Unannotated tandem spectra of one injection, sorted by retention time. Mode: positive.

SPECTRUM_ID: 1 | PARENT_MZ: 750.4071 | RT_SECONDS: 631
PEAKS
709.380   100%
711.379   53%
710.382   41%
712.380   14%

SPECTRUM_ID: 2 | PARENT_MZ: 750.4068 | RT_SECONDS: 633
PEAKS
709.383   100%
711.381   45%
710.386   42%
712.382   16%

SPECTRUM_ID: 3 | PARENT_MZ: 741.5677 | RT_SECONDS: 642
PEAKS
511.378   100%
512.379   34%
597.410   17%
257.154   13%
195.098   12%
513.386   12%
654.484   11%
741.565   11%
685.494   10%
343.186   10%
684.488   9%
329.176   6%
373.195   6%
242.130   5%
344.181   5%
598.422   5%
355.067   5%
599.420   5%

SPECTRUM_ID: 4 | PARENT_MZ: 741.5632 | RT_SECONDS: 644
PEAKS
511.376   100%
512.380   35%
597.411   30%
195.099   13%
684.491   11%
598.415   9%
654.482   7%
257.153   6%
513.384   6%
655.488   5%
741.569   3%
343.188   3%

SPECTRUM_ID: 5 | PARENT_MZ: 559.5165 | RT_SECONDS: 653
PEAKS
559.520   100%
361.352   6%
161.015   6%
295.047   6%
455.052   6%
557.387   6%
217.162   6%
227.127   6%
192.004   5%

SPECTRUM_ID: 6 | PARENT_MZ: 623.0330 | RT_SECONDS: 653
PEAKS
540.008   100%
623.032   96%
477.990   41%
475.993   36%
558.019   28%
415.973   21%
393.974   21%
455.987   20%
413.976   15%
351.960   14%
541.011   11%
125.993   9%
269.940   9%
329.953   8%
478.980   8%
289.939   8%
559.016   7%
457.995   7%

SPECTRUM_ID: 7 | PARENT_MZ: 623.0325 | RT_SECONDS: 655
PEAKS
540.009   100%
623.034   81%
477.991   36%
558.018   31%
455.989   26%
413.982   23%
393.974   22%
475.995   21%
541.008   12%
415.974   9%
329.955   9%
373.965   9%
331.958   8%
352.944   8%
287.952   7%
351.964   7%
290.931   6%
289.939   6%

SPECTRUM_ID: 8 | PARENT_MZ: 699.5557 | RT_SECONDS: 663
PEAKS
511.376   100%
257.151   46%
512.382   42%
258.156   17%
585.450   11%
311.291   8%
553.426   7%
251.172   6%
273.027   6%
197.080   6%
348.214   6%
355.060   6%

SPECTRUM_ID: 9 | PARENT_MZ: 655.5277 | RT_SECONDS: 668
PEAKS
511.376   100%
512.380   40%
257.153   33%
513.390   12%
655.526   11%
258.152   8%
483.382   6%
568.449   4%

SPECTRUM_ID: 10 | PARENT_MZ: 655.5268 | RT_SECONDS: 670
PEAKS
511.375   100%
512.380   34%
257.152   32%
655.527   12%
513.387   9%
483.381   6%
553.424   5%
258.150   5%

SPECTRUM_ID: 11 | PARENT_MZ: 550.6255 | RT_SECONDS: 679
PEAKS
550.628   100%
204.061   7%
296.325   7%
298.347   6%
548.377   6%
227.124   5%
424.457   5%
449.280   4%
366.186   4%

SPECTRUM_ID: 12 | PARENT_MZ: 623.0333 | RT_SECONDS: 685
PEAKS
540.011   100%
623.035   96%
477.990   56%
558.017   27%
475.990   26%
455.991   26%
415.969   19%
393.973   18%
621.431   16%
413.984   15%
287.944   12%
373.961   11%
353.960   11%
290.926   10%
331.952   8%
456.986   7%
291.943   7%
478.980   7%

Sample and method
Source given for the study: Chordata
Mass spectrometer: maXis
Method: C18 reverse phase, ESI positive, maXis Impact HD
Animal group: reptile
Extract: methanol (100%)
Material: feces (bile acid extract)
Health: no disease reported
Dataset: TEST Bile Acids
